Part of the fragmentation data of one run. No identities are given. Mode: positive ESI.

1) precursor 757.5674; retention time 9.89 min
25-100%: m/z 757.5704
5-25%: m/z 515.3799; 645.4423; 419.2378; 363.1655; 184.0726; 646.4373; 431.2383; 432.2410
0-5%: m/z 306.2142; 515.3201; 387.2567; 475.3084; 183.1208

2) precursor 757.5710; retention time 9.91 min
25-100%: m/z 757.5715
5-25%: m/z 646.4324; 645.4434; 467.3624; 432.2344; 579.3568; 207.1192; 421.2423; 222.1363; 449.3051; 111.1206; 153.1248; 357.2103; 201.1540

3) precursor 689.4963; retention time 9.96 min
25-100%: m/z 689.4996; 577.3669
5-25%: m/z 465.2398; 686.4453; 578.3683; 687.4588; 207.1015; 447.2323; 125.1016; 579.4067; 535.2977; 579.3875; 687.5477; 131.0855

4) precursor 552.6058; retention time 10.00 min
25-100%: m/z 552.6055; 296.3317; 550.6239
5-25%: m/z 297.3358; 267.2656; 300.3228; 282.3187; 272.2959; 356.3933
0-5%: m/z 534.6183; 284.3304; 550.4818; 535.5917; 536.5972

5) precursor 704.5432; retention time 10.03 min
25-100%: m/z 322.1656; 286.1436; 304.1542; 350.1611; 190.1233; 434.2899; 462.2836; 245.1185; 704.5440
5-25%: m/z 287.1471; 435.2973; 276.1538; 323.1718; 463.2868

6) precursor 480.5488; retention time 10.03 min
25-100%: m/z 480.5483
5-25%: m/z 328.3563; 310.3472
0-5%: m/z 356.3978; 256.2930; 228.2650; 327.2757; 329.3515; 138.1364; 149.0306; 477.3072; 117.9671; 338.3654; 266.2531

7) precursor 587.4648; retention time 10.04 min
25-100%: m/z 331.2244; 587.4615
5-25%: m/z 332.2327; 569.5031
0-5%: m/z 584.6174; 331.1421

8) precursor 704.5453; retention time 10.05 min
25-100%: m/z 322.1643; 286.1446; 304.1554; 434.2886; 350.1594; 190.1234; 462.2843; 245.1173; 704.5425
5-25%: m/z 276.1613; 323.1678; 226.1224; 435.2953; 463.2897

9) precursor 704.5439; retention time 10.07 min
25-100%: m/z 322.1635; 304.1545; 286.1432; 350.1598; 434.2898; 462.2857; 245.1185; 190.1241; 704.5364; 276.1588
5-25%: m/z 287.1453; 217.1216; 435.2935; 323.1646

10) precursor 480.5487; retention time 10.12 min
25-100%: m/z 480.5469
5-25%: m/z 328.3536
0-5%: m/z 312.3615; 284.3270; 282.3163; 478.5445; 310.3420; 356.3930; 328.3049; 357.3933; 244.2587; 361.2096; 336.3737

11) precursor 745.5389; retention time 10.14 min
25-100%: m/z 433.3073; 434.3132; 657.4516
5-25%: m/z 335.2217; 658.4559; 492.3187; 505.3303; 745.5403; 659.4570; 336.2274
0-5%: m/z 493.3279; 247.1340; 317.2070; 727.5299

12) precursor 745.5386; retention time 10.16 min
25-100%: m/z 433.3072; 434.3124
5-25%: m/z 657.4504; 335.2170; 492.3211; 658.4512; 745.5436; 505.3309; 493.3235; 727.5269; 616.4524; 506.3303
0-5%: m/z 617.4502; 247.1327

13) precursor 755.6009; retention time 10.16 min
25-100%: m/z 755.5992
5-25%: m/z 283.2597
0-5%: m/z 284.2681; 671.5189; 251.1738; 685.4348; 147.1204; 386.2367; 672.5092; 123.1248; 115.9694; 667.4616; 118.0894; 184.0753

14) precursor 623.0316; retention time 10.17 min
25-100%: m/z 540.0039; 623.0306; 558.0135; 477.9888; 620.7131
5-25%: m/z 415.9685; 393.9706; 475.9904; 289.9417; 455.9894; 351.9601; 309.9551; 541.0163; 331.9505

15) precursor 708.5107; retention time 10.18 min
25-100%: m/z 551.3273; 495.2646; 607.3897; 663.4523; 552.3309; 608.3940; 496.2679; 664.4550
5-25%: m/z 439.2020; 609.3968; 665.4597; 553.3334
0-5%: m/z 440.2054; 497.2729

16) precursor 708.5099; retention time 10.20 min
25-100%: m/z 551.3265; 495.2639; 607.3892; 663.4525; 552.3287; 608.3914; 496.2678
5-25%: m/z 664.4555; 439.2021; 609.3956; 553.3323; 665.4553; 497.2702
0-5%: m/z 440.2054

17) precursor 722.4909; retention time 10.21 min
25-100%: m/z 685.4344; 495.2643; 551.3271; 607.3895; 552.3297; 663.4509; 608.3934
5-25%: m/z 496.2687; 439.2034; 664.4567; 686.4396
0-5%: m/z 553.3317; 609.3912; 497.2685

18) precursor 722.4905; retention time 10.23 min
25-100%: m/z 685.4340; 495.2641; 551.3265; 607.3903; 663.4515; 552.3303
5-25%: m/z 496.2693; 608.3926; 439.2022; 664.4550; 686.4370; 553.3341
0-5%: m/z 497.2731; 440.2045

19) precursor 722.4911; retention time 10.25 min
25-100%: m/z 685.4370; 495.2647; 551.3277; 607.3903
5-25%: m/z 552.3320; 663.4557; 496.2668; 608.3944; 439.2036; 664.4567; 686.4408

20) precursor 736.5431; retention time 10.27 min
25-100%: m/z 474.3695; 310.2846; 551.3271; 309.2784; 236.1488; 499.3768; 475.3730; 736.5500
5-25%: m/z 607.3943; 144.1031; 495.2614; 311.2842; 480.3708; 733.5391

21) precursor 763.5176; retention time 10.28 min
25-100%: m/z 101.0757; 102.1335
5-25%: m/z 98.0775; 184.0742; 100.1123; 97.0804; 607.3978
0-5%: m/z 239.0929; 99.0979; 165.0966; 551.3232; 102.1058; 761.6658; 591.5159

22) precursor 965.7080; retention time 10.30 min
25-100%: m/z 749.4994; 838.5823; 837.5933; 877.6157; 819.5725; 878.6290; 750.5031; 820.5828; 965.7057; 725.5023; 335.2152; 525.3559; 669.4746; 685.4623

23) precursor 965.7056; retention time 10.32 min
25-100%: m/z 837.5875; 749.4990; 725.4921; 685.4650; 726.4984; 819.5739; 838.5964; 877.6128; 878.6238; 525.3489
5-25%: m/z 750.5020; 697.4678; 686.4717; 668.4537

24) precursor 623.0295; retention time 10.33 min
25-100%: m/z 540.0087; 623.0323; 558.0187; 477.9860; 620.7038
5-25%: m/z 415.9706; 393.9683; 455.9877; 331.9492; 541.0039; 475.9945; 373.9584; 289.9452; 300.3257

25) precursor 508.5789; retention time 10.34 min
25-100%: m/z 508.5788
5-25%: m/z 356.3853
0-5%: m/z 284.3268; 256.3017; 357.3864; 338.3775; 257.3033; 505.3254; 506.5618

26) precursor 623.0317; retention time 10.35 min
25-100%: m/z 540.0039; 623.0311; 477.9913; 558.0145; 475.9955
5-25%: m/z 393.9674; 620.7084; 455.9814; 331.9493; 415.9670; 541.0043; 300.2885; 413.9758; 282.2747

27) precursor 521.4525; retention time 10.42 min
25-100%: m/z 521.4531
5-25%: m/z 268.3000; 328.3619; 296.3316; 300.3250
0-5%: m/z 506.5540; 353.3920; 150.9883; 277.1845; 326.3329; 242.2718; 286.2974; 190.9877; 267.2777

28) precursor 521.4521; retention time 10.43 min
25-100%: m/z 521.4534
5-25%: m/z 268.2999; 328.3546; 296.3237
0-5%: m/z 282.3068; 267.2762; 506.5718; 270.3147; 295.1940; 506.5220; 107.0807; 361.2482; 519.5737; 111.1215

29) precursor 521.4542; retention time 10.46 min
25-100%: m/z 521.4528
5-25%: m/z 268.3009; 296.3304; 270.3175; 328.3543; 506.5586; 282.3126
0-5%: m/z 339.3781; 356.3948; 312.3623; 179.1082; 286.3147; 267.2646; 133.9792

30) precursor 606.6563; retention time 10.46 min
25-100%: m/z 606.6586
5-25%: m/z 284.2944; 352.3995; 267.2710; 323.3331; 282.3178
0-5%: m/z 353.3872; 268.2889; 590.6552; 297.3330; 506.4725; 338.3737; 329.3509; 212.1611

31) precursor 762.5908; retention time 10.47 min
25-100%: m/z 762.5959; 495.3537
5-25%: m/z 101.0763; 650.4608; 336.2192; 184.0743; 277.2162; 606.4640; 607.4727; 380.2096; 494.3418; 448.3443; 606.4972; 651.4742

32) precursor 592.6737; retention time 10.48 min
25-100%: m/z 592.6736
5-25%: m/z 356.3880; 590.6537
0-5%: m/z 284.3343; 340.3915; 357.3908; 356.3504; 338.3828; 285.3262; 310.3087; 504.3312

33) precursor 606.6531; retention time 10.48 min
25-100%: m/z 606.6496
5-25%: m/z 284.2942; 352.3954; 328.3540; 590.6566; 284.3370; 604.6382; 323.3230; 279.2352
0-5%: m/z 267.2611; 340.3936; 326.3723; 370.3605; 95.0944

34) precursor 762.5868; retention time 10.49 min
25-100%: m/z 762.5883; 606.4768; 650.4606; 538.3322
5-25%: m/z 101.0768; 494.3434; 492.3375; 262.1420; 380.2177; 336.2191; 290.2203; 102.1306; 495.3524; 604.4655

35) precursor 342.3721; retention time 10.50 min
25-100%: m/z 340.3924; 254.2840
5-25%: m/z 272.2987; 282.3130
0-5%: m/z 255.2910; 256.3039

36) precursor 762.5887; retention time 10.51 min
25-100%: m/z 762.5938
5-25%: m/z 650.4653; 184.0741; 494.3416; 606.4730; 651.4882; 694.5923; 102.1334; 240.1594; 101.0777; 102.0805; 604.4669; 336.2297; 209.1932

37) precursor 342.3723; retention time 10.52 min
25-100%: m/z 340.3921
5-25%: m/z 254.2850; 272.2971; 342.3698
0-5%: m/z 282.3130; 256.2916

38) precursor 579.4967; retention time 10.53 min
25-100%: m/z 579.4954
0-5%: m/z 282.2796; 577.6270; 295.3048; 296.3310; 327.3781; 326.3470; 562.6235; 426.4426; 577.4661; 411.3072; 576.6411; 312.3623; 324.3612

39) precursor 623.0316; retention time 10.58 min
25-100%: m/z 623.0293; 540.0045; 620.7053; 477.9898; 558.0153; 475.9917; 541.0023
5-25%: m/z 300.3266; 393.9752; 455.9857; 331.9562; 291.9377; 351.9635; 353.9576

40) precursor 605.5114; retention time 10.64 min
25-100%: m/z 605.5111
0-5%: m/z 283.2617; 284.2979; 267.2660; 328.3582; 109.1061; 437.3329; 296.3279; 207.0981; 323.3293; 324.3407; 498.1859; 95.0919; 284.2671

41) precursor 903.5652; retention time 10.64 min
25-100%: m/z 520.2451; 903.5626; 606.2848; 521.2463; 607.2874; 519.2382
5-25%: m/z 492.2508; 460.2267; 886.5607; 635.2917; 505.2254; 548.2780; 593.2771; 575.2682

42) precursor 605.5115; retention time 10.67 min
25-100%: m/z 605.5113
0-5%: m/z 296.3236; 437.3203; 323.3299; 284.2968; 340.3896; 328.3707; 323.2596; 270.3147; 282.3167; 352.3905; 283.2561; 603.4198; 237.1067

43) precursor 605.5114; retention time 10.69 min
25-100%: m/z 605.5101
5-25%: m/z 267.2663
0-5%: m/z 437.3199; 285.2961; 323.3292; 113.1406; 211.0956; 324.3330; 284.2973; 603.4712; 171.1185; 328.3611; 151.1006; 325.2604

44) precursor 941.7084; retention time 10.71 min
25-100%: m/z 853.6201; 854.6241; 765.5276; 835.6116; 766.5301; 335.2181; 701.4945
5-25%: m/z 836.6060; 541.3891; 684.4956; 461.3645; 629.4751; 754.5550; 683.4991

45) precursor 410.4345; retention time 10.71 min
25-100%: m/z 410.4341; 394.4396
5-25%: m/z 352.3835; 392.4204; 341.3636; 354.3973; 394.3614
0-5%: m/z 351.1860; 113.1247; 96.0843; 340.3539; 408.4103; 133.9782; 112.1151

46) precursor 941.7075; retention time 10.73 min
25-100%: m/z 853.6182; 854.6213; 765.5319; 835.6082; 701.4913; 702.5017; 766.5333; 740.6008; 741.5300
5-25%: m/z 724.5356; 941.7117; 836.6154; 683.4888; 461.3553

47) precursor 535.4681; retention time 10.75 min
25-100%: m/z 535.4687
5-25%: m/z 284.3294
0-5%: m/z 300.3216; 282.2834; 285.3329; 282.3183

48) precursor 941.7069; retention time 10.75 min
25-100%: m/z 853.6169; 941.7107; 461.3512; 854.6183; 741.5246; 701.5051; 724.5253; 449.2808; 742.5314; 725.5264; 589.4108; 835.6149
5-25%: m/z 335.2229; 684.4966

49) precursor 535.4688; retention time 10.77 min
25-100%: m/z 535.4695
0-5%: m/z 284.3312; 300.3276; 285.3353; 282.2835

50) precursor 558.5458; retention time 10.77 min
25-100%: m/z 283.2659; 309.2751; 173.0958; 556.5660; 267.1162; 338.3861; 298.3426

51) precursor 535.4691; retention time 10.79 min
25-100%: m/z 535.4686
0-5%: m/z 284.3304

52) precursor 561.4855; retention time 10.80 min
25-100%: m/z 561.4844
0-5%: m/z 284.3295; 312.3625; 283.2623; 559.5187; 559.4833; 559.4289; 308.8777; 312.2799; 393.2945; 518.1960; 559.2936; 169.0480; 179.0741

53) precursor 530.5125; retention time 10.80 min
25-100%: m/z 283.2627
5-25%: m/z 284.2641
0-5%: m/z 285.2622

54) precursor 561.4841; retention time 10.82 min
25-100%: m/z 561.4852
0-5%: m/z 312.3592; 559.4238; 559.5187; 283.2634; 284.3304; 135.1192; 559.5959; 256.3065; 393.3065; 505.3855; 327.3274; 556.5902; 133.9844

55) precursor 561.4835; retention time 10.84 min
25-100%: m/z 561.4848
0-5%: m/z 284.3316; 559.5094; 312.3615; 340.3989; 559.3303; 310.2746; 219.0637; 298.3427; 270.3156; 543.4277; 282.3140; 540.3009

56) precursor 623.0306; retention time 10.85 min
25-100%: m/z 623.0294; 540.0005; 620.7167; 393.9654; 475.9832; 455.9855; 558.0152; 541.0040; 300.3232; 477.9843; 300.3009
5-25%: m/z 282.2892; 289.9384; 212.9112

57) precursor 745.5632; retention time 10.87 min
25-100%: m/z 745.5559; 633.4365
5-25%: m/z 521.3027; 634.4362; 435.3376; 193.0811; 322.1375
0-5%: m/z 257.2249; 633.3441; 189.1609; 222.0462; 289.1424; 248.0399; 205.1543

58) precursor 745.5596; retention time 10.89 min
25-100%: m/z 745.5580; 633.4318
5-25%: m/z 634.4453; 743.6050; 521.3073; 409.1919; 619.4229; 185.0738; 433.3474; 121.1069; 349.0971; 145.1039; 459.3122; 200.1248

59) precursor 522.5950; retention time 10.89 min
25-100%: m/z 522.5923; 268.3026
5-25%: m/z 328.3519; 296.3261; 520.5708; 506.5697; 270.3151; 282.3160; 272.2856
0-5%: m/z 327.9702; 212.2397; 268.2558; 210.1540; 356.3909

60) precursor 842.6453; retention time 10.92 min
25-100%: m/z 842.6495
5-25%: m/z 840.6217; 730.5328; 731.5310; 151.1138
0-5%: m/z 728.4933; 729.5255; 840.5416; 419.3199; 544.3467; 554.3807; 618.3903; 375.1955; 603.3862

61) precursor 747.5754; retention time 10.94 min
25-100%: m/z 747.5741; 745.5623
5-25%: m/z 635.4494; 634.4277; 633.4456; 636.4576; 335.2195; 521.3109
0-5%: m/z 637.4573; 522.3013; 523.3128; 523.2587; 125.1402; 149.0599

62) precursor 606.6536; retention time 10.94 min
25-100%: m/z 606.6512
5-25%: m/z 352.3917; 604.6683; 282.3135; 284.3298; 328.3499; 297.3372; 340.4085; 296.3329; 268.2630; 590.6155; 195.0571; 320.3046
0-5%: m/z 330.1290

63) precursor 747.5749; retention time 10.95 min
25-100%: m/z 747.5721
5-25%: m/z 635.4496; 745.5628
0-5%: m/z 523.3099; 633.4350; 636.4534; 523.3380; 634.4353; 505.3045; 637.4548; 522.3128; 279.0930; 453.3841; 425.3763

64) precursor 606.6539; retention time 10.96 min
25-100%: m/z 606.6519
5-25%: m/z 352.3936; 604.6512; 282.3110; 296.3259; 323.3343; 267.2650; 284.2938
0-5%: m/z 297.3347; 300.3237; 328.3600; 95.0933; 590.6631; 285.3278

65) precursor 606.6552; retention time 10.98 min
25-100%: m/z 606.6535
5-25%: m/z 267.2697; 296.3301; 352.3950; 323.3351; 284.3392
0-5%: m/z 282.3119; 324.3644; 284.2906; 300.3376; 337.1654; 590.6620; 561.5029; 203.0221

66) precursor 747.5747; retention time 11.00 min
25-100%: m/z 747.5745; 745.5553; 633.4284; 634.4368
5-25%: m/z 635.4419; 521.3013; 409.1806; 522.3034; 470.3982; 636.4449
0-5%: m/z 337.2533; 279.0461; 133.9821; 267.0638

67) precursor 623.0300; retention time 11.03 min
25-100%: m/z 540.0039; 623.0266; 620.7072; 477.9913; 393.9671; 558.0082; 300.2912; 300.3206; 621.4244; 415.9690
5-25%: m/z 455.9864; 373.9691; 620.6411; 413.9657

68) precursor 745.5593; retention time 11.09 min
25-100%: m/z 745.5583
5-25%: m/z 633.4299; 634.4351; 589.4614; 221.1155; 521.2969; 207.0990; 235.1365; 197.0753; 333.2069; 297.1384; 289.2043; 743.5450; 275.1654

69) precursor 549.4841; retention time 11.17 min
25-100%: m/z 549.4852; 296.3329
5-25%: m/z 300.3276; 284.3292; 534.6066; 298.3419; 297.3203; 268.2781; 282.3108; 547.3497; 338.3762; 277.1984; 215.1787
0-5%: m/z 123.1185

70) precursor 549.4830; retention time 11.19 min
25-100%: m/z 549.4835; 296.3315; 267.2686
5-25%: m/z 300.3218; 534.5916; 284.3283; 282.3151; 297.3318; 547.3825; 240.2933; 301.3084; 547.3339; 298.3443; 351.1940

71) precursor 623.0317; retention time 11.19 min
25-100%: m/z 540.0042; 623.0331; 620.7020; 393.9686; 477.9913; 300.3241; 475.9948; 558.0189
5-25%: m/z 415.9741; 621.4161; 455.9957; 413.9786; 125.9930; 557.9838

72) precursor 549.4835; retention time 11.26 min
25-100%: m/z 296.3288; 267.2695; 549.4811
5-25%: m/z 300.3238; 284.3295; 268.2670; 282.3141; 324.3629; 297.3431; 298.3435; 534.5936; 272.3060; 533.6078; 298.3149

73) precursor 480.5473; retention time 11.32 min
25-100%: m/z 480.5484
5-25%: m/z 356.3860; 282.3152
0-5%: m/z 284.3270; 282.2764; 357.3852; 213.0862; 228.2685; 151.0252; 300.3238; 213.2135; 255.2261; 256.2988; 338.3813

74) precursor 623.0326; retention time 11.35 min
25-100%: m/z 540.0059; 620.7106; 623.0290; 477.9825; 300.3245; 415.9671
5-25%: m/z 300.2954; 393.9684; 558.0233; 353.9592; 282.2813; 336.9507; 621.4364; 186.9670

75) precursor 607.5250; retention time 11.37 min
25-100%: m/z 607.5272
0-5%: m/z 284.2954; 352.3941; 328.3503; 281.2970; 356.3897; 267.2674; 310.3119; 296.3249; 354.3684; 353.3935; 323.3329; 604.6727; 439.3359

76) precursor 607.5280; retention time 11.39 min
25-100%: m/z 607.5272
0-5%: m/z 282.2787; 310.3084; 352.3936; 323.3305; 284.2941; 285.2975; 296.3295; 590.6607; 354.3774; 604.6446; 605.6701; 299.3043; 328.3555

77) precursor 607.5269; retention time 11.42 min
25-100%: m/z 607.5277
0-5%: m/z 310.3138; 282.2794; 284.2921; 267.2730; 370.3673; 439.3309; 296.3315; 605.4185; 352.3813; 327.3420; 299.3031; 356.3919; 323.3236

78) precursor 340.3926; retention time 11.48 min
25-100%: m/z 340.3913
0-5%: m/z 120.0953; 125.0844; 233.1534; 238.0965

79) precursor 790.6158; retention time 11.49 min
25-100%: m/z 722.6263; 723.6359; 184.0740
5-25%: m/z 420.2746; 724.6279; 185.0786
0-5%: m/z 116.0115; 776.9003; 113.0625; 167.0544; 790.6067; 313.2181; 760.6329; 251.2430

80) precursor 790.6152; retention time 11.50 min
25-100%: m/z 722.6245; 723.6289; 420.2688
5-25%: m/z 724.6408; 184.0763; 421.2769; 340.2752
0-5%: m/z 420.2239; 725.6262; 788.6663; 665.6514; 293.2207; 142.0851; 271.2044

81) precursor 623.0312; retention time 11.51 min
25-100%: m/z 623.0330; 540.0071; 455.9862; 620.6981; 558.0087; 393.9703; 477.9922; 300.3258; 301.3313
5-25%: m/z 352.9433; 300.2932; 621.4135; 282.2744; 282.3181

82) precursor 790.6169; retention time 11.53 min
25-100%: m/z 722.6286; 723.6351
5-25%: m/z 724.6368; 420.2689; 184.0751
0-5%: m/z 788.6589; 420.1788; 421.2686; 442.2117; 189.0070; 384.2640; 496.2755; 185.0747; 301.2041

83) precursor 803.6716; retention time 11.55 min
25-100%: m/z 803.6791
0-5%: m/z 234.0199; 219.0031; 318.9925; 268.2872; 301.2164; 800.6702; 357.2110; 292.0319; 299.0543; 749.4694; 205.0874; 155.1365; 246.0147

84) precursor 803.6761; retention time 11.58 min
25-100%: m/z 803.6767
5-25%: m/z 137.1086
0-5%: m/z 715.4863; 135.1129; 163.1196; 95.0516; 163.1470; 490.3738; 672.5557; 540.0126; 217.0170; 135.9733

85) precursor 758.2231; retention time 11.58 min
25-100%: m/z 299.0605; 359.0334; 167.0581; 239.0966; 355.0691; 225.0459; 360.0222; 429.0813; 300.0620
5-25%: m/z 168.0581; 430.0857; 415.0342; 281.0472; 503.1124

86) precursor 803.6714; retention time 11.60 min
25-100%: m/z 803.6742
5-25%: m/z 801.6324; 264.0421; 197.0318; 253.1353; 166.0772; 109.0992; 459.4149; 437.2942; 208.1114; 674.4724

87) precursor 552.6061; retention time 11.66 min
25-100%: m/z 552.6047; 296.3302; 550.6273
5-25%: m/z 297.3326; 267.2675; 534.5992; 284.3367; 282.3150; 268.2965; 300.3252
0-5%: m/z 298.3095; 272.2995; 356.3852; 535.6047

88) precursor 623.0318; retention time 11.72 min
25-100%: m/z 540.0085; 623.0373; 620.7088; 300.3238; 477.9882; 455.9829; 393.9769; 368.3866
5-25%: m/z 558.0104; 300.2868; 282.2782; 415.9795; 351.9686; 331.9534

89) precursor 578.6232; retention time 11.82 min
25-100%: m/z 576.6463; 267.2685; 326.3731; 352.3960; 295.3022; 284.3297; 576.5139; 297.3328
5-25%: m/z 268.3069; 229.1519; 312.3539; 270.3102; 338.3399; 401.9934

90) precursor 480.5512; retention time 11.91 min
25-100%: m/z 480.5485
5-25%: m/z 328.3601; 356.3867; 284.3322
0-5%: m/z 310.3457; 257.3041; 256.2979; 282.3040; 163.1500; 228.2672; 95.0786; 201.1285; 286.3048; 323.3385

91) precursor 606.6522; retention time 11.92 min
25-100%: m/z 606.6555
5-25%: m/z 323.3371; 604.6769; 296.3322; 356.3922; 370.4116
0-5%: m/z 267.2674; 284.3112; 282.3101; 300.3187; 328.3602; 354.3656; 590.6505; 123.1236

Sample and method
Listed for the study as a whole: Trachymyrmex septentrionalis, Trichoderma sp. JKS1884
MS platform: maXis
Study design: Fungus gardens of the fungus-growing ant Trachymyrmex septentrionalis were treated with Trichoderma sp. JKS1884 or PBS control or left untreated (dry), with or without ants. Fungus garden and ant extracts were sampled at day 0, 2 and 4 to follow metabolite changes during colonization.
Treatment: Trichoderma sp. JKS1884
Extract: dichloromethane:methanol 2:1
Time: day 4
Material: fungus garden
Dataset: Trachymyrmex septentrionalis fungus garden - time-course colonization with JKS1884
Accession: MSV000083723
